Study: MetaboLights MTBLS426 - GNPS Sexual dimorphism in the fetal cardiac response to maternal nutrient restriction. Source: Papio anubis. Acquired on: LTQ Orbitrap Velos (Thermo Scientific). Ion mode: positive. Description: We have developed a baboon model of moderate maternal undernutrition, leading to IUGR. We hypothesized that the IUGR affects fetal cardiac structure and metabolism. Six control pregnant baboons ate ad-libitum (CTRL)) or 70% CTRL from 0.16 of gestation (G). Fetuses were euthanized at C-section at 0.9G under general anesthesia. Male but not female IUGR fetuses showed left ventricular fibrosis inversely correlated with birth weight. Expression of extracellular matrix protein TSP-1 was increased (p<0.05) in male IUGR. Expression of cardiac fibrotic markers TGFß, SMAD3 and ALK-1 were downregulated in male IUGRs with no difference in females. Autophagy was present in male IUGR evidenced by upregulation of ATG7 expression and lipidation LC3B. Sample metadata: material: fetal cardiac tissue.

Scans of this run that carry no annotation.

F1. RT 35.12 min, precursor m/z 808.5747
    184.0653 = 51
    229.2344 = 13
    392.4218 = 11
    508.3919 = 15
    623.6841 = 22
    624.7324 = 9
    625.5252 = 20
    636.5637 = 8
    649.7761 = 9
    667.6071 = 22
    748.6326 = 14
    749.6061 = 100
    750.6032 = 28
    758.7463 = 13
    765.5001 = 13
    776.6352 = 37
    778.5247 = 10
    790.6030 = 45

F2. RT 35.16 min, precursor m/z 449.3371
    258.7295 = 14
    342.3437 = 34
    367.6669 = 15
    387.3586 = 20
    389.6790 = 11
    390.3089 = 26
    391.2581 = 11
    392.3517 = 14
    393.4413 = 19
    399.4723 = 8
    405.2878 = 13
    407.4943 = 11
    431.3537 = 100
    432.5307 = 28
    433.2540 = 11
    438.7603 = 15
    439.8639 = 20
    440.5144 = 8

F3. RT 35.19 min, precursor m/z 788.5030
    184.0178 = 84
    185.1265 = 5
    253.2221 = 6
    364.3210 = 26
    425.3938 = 5
    475.5300 = 4
    598.5113 = 15
    602.7065 = 5
    603.7390 = 100
    615.7991 = 5
    616.7101 = 9
    642.6061 = 7
    647.6384 = 26
    720.7539 = 4
    729.6783 = 32
    756.5921 = 10
    770.7761 = 41
    771.7938 = 4

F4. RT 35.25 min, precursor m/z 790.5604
    184.0147 = 16
    605.7002 = 100
    618.6253 = 1
    649.7608 = 5
    667.7146 = 1
    690.7225 = 1
    730.7161 = 1
    731.6708 = 3
    747.5695 = 3
    748.5108 = 1
    754.8181 = 2
    756.7515 = 5
    758.7446 = 2
    771.7062 = 1
    772.7136 = 38
    773.7133 = 3

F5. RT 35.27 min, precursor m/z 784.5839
    183.9686 = 100
    184.9955 = 4
    500.2704 = 4
    518.3876 = 4
    537.8716 = 4
    599.5212 = 17
    625.7780 = 4
    643.4871 = 11
    661.6383 = 4
    686.6227 = 6
    687.7947 = 4
    724.5818 = 7
    725.6180 = 26
    734.6786 = 6
    752.6024 = 16
    753.7772 = 3
    766.6358 = 25
    767.5479 = 7

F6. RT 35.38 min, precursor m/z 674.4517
    142.1301 = 5
    156.0359 = 69
    170.0670 = 27
    184.0361 = 10
    200.0774 = 100
    375.2144 = 6
    461.2349 = 10
    518.3922 = 11
    533.5419 = 24
    550.8605 = 5
    574.5615 = 35
    576.3858 = 7
    589.7276 = 5
    601.5861 = 5
    615.5589 = 7
    640.6208 = 8
    656.5941 = 17
    657.4886 = 15

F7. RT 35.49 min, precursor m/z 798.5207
    184.1158 = 18
    297.2523 = 3
    389.3090 = 11
    392.3398 = 29
    407.3092 = 53
    558.4488 = 5
    613.7697 = 5
    639.7713 = 4
    657.7045 = 28
    658.6553 = 4
    698.6594 = 23
    738.6919 = 4
    739.6923 = 10
    754.5881 = 4
    755.6609 = 4
    762.6628 = 15
    780.6470 = 100
    781.8093 = 3

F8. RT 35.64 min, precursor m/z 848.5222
    294.3054 = 8
    342.2401 = 7
    392.3366 = 100
    439.4373 = 5
    445.4948 = 5
    564.4997 = 10
    610.5625 = 14
    636.6378 = 9
    663.7524 = 5
    682.6531 = 8
    707.6317 = 11
    716.5793 = 5
    780.6067 = 7
    789.5203 = 5
    798.7238 = 5
    812.6357 = 8
    816.7955 = 10
    830.7340 = 51

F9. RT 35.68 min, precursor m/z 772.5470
    184.0134 = 100
    408.3491 = 2
    433.9445 = 2
    504.5389 = 4
    532.4273 = 6
    587.6435 = 2
    613.2508 = 3
    614.3619 = 5
    630.7929 = 2
    631.6563 = 12
    674.7142 = 3
    696.6224 = 5
    702.3099 = 2
    711.8713 = 3
    713.7226 = 4
    714.6442 = 3
    754.6252 = 52
    755.3760 = 6

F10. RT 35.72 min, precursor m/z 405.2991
    99.1074 = 43
    127.1289 = 32
    141.0660 = 69
    149.0506 = 97
    247.1790 = 75
    261.2904 = 63
    262.0052 = 22
    265.2841 = 45
    275.2553 = 28
    289.2236 = 91
    331.2740 = 27
    345.2717 = 33
    347.2221 = 26
    361.6695 = 73
    369.4319 = 24
    373.3146 = 25
    387.3408 = 100
    388.4541 = 46

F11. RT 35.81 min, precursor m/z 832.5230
    184.0848 = 14
    341.3222 = 27
    392.3506 = 26
    655.5636 = 13
    673.7189 = 17
    682.5997 = 100
    686.6931 = 11
    691.5734 = 43
    714.5654 = 16
    732.6787 = 11
    745.6110 = 15
    773.6923 = 48
    780.7064 = 13
    782.7730 = 33
    796.7081 = 33
    798.7045 = 14
    800.6577 = 62
    814.6946 = 77

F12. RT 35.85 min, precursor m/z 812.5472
    183.9862 = 17
    208.0232 = 6
    605.6860 = 5
    611.6111 = 7
    627.6332 = 69
    629.5627 = 12
    671.5334 = 17
    723.8571 = 8
    724.5628 = 77
    725.6390 = 11
    735.4821 = 21
    752.7571 = 8
    753.5579 = 100
    754.5678 = 9
    762.6875 = 6
    780.7510 = 18
    794.5859 = 56
    795.7186 = 20

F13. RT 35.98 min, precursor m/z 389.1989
    184.2289 = 6
    199.1229 = 7
    210.0278 = 7
    261.1969 = 5
    275.2971 = 5
    279.3380 = 12
    299.2234 = 7
    315.3112 = 6
    329.2945 = 7
    345.1434 = 9
    346.2652 = 8
    348.3680 = 7
    353.3787 = 8
    354.3377 = 12
    359.7565 = 8
    363.3454 = 11
    371.4354 = 51
    372.4247 = 100

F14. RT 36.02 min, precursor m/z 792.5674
    184.0367 = 50
    551.5907 = 23
    605.7543 = 8
    606.6668 = 12
    607.7106 = 37
    633.6775 = 17
    651.6440 = 69
    652.6498 = 7
    668.7505 = 7
    692.7663 = 9
    695.7518 = 8
    733.6016 = 16
    740.7222 = 7
    756.5590 = 12
    758.7535 = 37
    760.7650 = 9
    774.6949 = 100
    775.6796 = 9

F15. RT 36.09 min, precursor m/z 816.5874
    184.0421 = 28
    296.1972 = 3
    392.3871 = 5
    548.4581 = 2
    631.7703 = 9
    657.7219 = 5
    675.6744 = 24
    676.7284 = 2
    698.6109 = 2
    716.6875 = 3
    757.6984 = 10
    764.6592 = 3
    773.6915 = 2
    780.6458 = 5
    782.7605 = 17
    784.6412 = 4
    798.6959 = 100
    799.7883 = 3

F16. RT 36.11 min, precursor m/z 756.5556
    183.9872 = 100
    284.8370 = 2
    364.3729 = 3
    367.3968 = 5
    375.3171 = 2
    393.4420 = 4
    500.6646 = 2
    516.3945 = 3
    573.5182 = 3
    615.6910 = 12
    632.7098 = 2
    672.9526 = 3
    697.5291 = 29
    698.4326 = 2
    713.4439 = 2
    738.0433 = 3
    738.6783 = 10
    739.3825 = 2

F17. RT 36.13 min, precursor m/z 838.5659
    123.1167 = 3
    124.9994 = 3
    146.9818 = 12
    184.0730 = 100
    204.0373 = 4
    266.8630 = 3
    284.1167 = 3
    341.3037 = 9
    342.6702 = 3
    347.2029 = 3
    507.2910 = 3
    525.3522 = 6
    567.4015 = 7
    594.2512 = 3
    655.4915 = 28
    655.6158 = 9
    679.4886 = 6
    697.5056 = 15

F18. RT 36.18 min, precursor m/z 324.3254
    108.0525 = 14
    125.1180 = 32
    133.1624 = 14
    135.1134 = 17
    152.9803 = 16
    171.1696 = 28
    179.1380 = 17
    181.1038 = 40
    212.1746 = 28
    227.2030 = 14
    239.2578 = 90
    240.2211 = 18
    247.1881 = 46
    263.2664 = 20
    264.1066 = 46
    265.3251 = 100
    268.3105 = 26
    281.0927 = 32

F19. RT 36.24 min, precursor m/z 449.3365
    203.2086 = 8
    211.1851 = 9
    254.2355 = 10
    291.6795 = 10
    310.3616 = 10
    311.2453 = 7
    365.3671 = 8
    368.4017 = 13
    387.1354 = 9
    389.3343 = 28
    390.4123 = 14
    391.3889 = 15
    395.3088 = 7
    406.0572 = 9
    414.9990 = 10
    431.4906 = 100
    432.2790 = 28
    433.1675 = 24

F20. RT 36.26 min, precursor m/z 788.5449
    184.0163 = 100
    184.9872 = 4
    364.4352 = 5
    425.3619 = 3
    478.4476 = 2
    504.3715 = 2
    532.3649 = 4
    603.7585 = 82
    647.7248 = 12
    650.7062 = 5
    665.7098 = 3
    688.6176 = 9
    690.6714 = 2
    702.9681 = 2
    718.5032 = 2
    729.7243 = 31
    756.7617 = 4
    770.7357 = 82

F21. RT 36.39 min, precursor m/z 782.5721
    184.0186 = 83
    184.8973 = 2
    391.3240 = 3
    392.4287 = 2
    503.3702 = 2
    544.4977 = 2
    599.7431 = 17
    623.8220 = 2
    638.3201 = 2
    641.6575 = 22
    659.8607 = 3
    697.2650 = 2
    722.6619 = 3
    723.6799 = 100
    724.6992 = 7
    764.7897 = 22
    765.8995 = 2
    774.1986 = 2

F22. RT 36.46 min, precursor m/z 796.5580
    104.1070 = 1
    124.9996 = 3
    146.9817 = 8
    184.0731 = 100
    185.0764 = 2
    227.2003 = 11
    341.3050 = 2
    573.4877 = 2
    612.4634 = 1
    613.4788 = 75
    655.4924 = 2
    737.4713 = 14
    778.5028 = 1

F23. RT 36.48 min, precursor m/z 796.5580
    183.9942 = 10
    227.2784 = 3
    459.4156 = 1
    611.6982 = 2
    613.6020 = 11
    637.5822 = 1
    655.7402 = 16
    696.5873 = 2
    698.7490 = 1
    735.9407 = 1
    737.6212 = 100
    738.6722 = 6
    753.6861 = 2
    778.6577 = 17
    779.6713 = 1

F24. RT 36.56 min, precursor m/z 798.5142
    183.9859 = 32
    389.2803 = 7
    392.3119 = 20
    407.2783 = 34
    512.3710 = 3
    530.2824 = 18
    558.3138 = 3
    639.5703 = 6
    656.9490 = 3
    657.6384 = 26
    698.5291 = 4
    738.5632 = 11
    739.6031 = 30
    755.7296 = 5
    762.5668 = 15
    764.6766 = 3
    766.7090 = 4
    780.5666 = 100

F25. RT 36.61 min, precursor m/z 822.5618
    184.0333 = 15
    392.4837 = 3
    431.3318 = 11
    518.4617 = 4
    619.7265 = 3
    637.6257 = 10
    639.6308 = 17
    679.9808 = 4
    681.7153 = 16
    699.7387 = 7
    724.7359 = 4
    735.8113 = 4
    762.9064 = 8
    763.6103 = 100
    779.6866 = 12
    786.6127 = 11
    790.5906 = 5
    804.7248 = 70

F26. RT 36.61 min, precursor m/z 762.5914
    125.0000 = 2
    184.0731 = 100
    185.0768 = 15
    186.0780 = 5
    494.2283 = 2
    577.5197 = 1
    621.4890 = 5
    638.4777 = 1

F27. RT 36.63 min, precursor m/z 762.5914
    184.0271 = 63
    185.0816 = 7
    402.2029 = 10
    494.3913 = 19
    496.4091 = 8
    497.5693 = 5
    577.7482 = 27
    590.6271 = 6
    621.6078 = 100
    622.3983 = 5
    637.9120 = 5
    638.6417 = 9
    639.6999 = 10
    659.0795 = 4
    664.6004 = 8
    729.7781 = 5
    744.6473 = 46
    745.6249 = 10

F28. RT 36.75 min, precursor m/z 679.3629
    184.0801 = 43
    205.0661 = 12
    410.8329 = 16
    525.6901 = 20
    529.8068 = 17
    531.3568 = 19
    551.4360 = 25
    563.4529 = 13
    575.4190 = 13
    579.5776 = 19
    611.2333 = 13
    617.7153 = 20
    619.5739 = 18
    660.5140 = 22
    661.5726 = 100
    662.7330 = 50
    667.3793 = 16
    672.3901 = 17

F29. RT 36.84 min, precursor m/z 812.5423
    184.0780 = 5
    388.3080 = 4
    500.3765 = 3
    585.4730 = 7
    611.6889 = 6
    627.6752 = 23
    629.5874 = 11
    643.5735 = 9
    671.6592 = 3
    724.6171 = 74
    725.6606 = 4
    735.6036 = 25
    752.9627 = 6
    753.6108 = 100
    754.6971 = 7
    780.8036 = 4
    794.6942 = 34
    795.7737 = 19

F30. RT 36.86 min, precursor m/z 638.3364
    154.9551 = 3
    314.1510 = 5
    370.2183 = 27
    377.8459 = 3
    460.5496 = 3
    484.6503 = 3
    540.2043 = 4
    577.1247 = 3
    578.7228 = 6
    580.5339 = 6
    581.4041 = 11
    582.3356 = 100
    588.8310 = 3
    594.4274 = 5
    606.4540 = 3
    612.4210 = 3
    620.5936 = 27
    621.4664 = 37
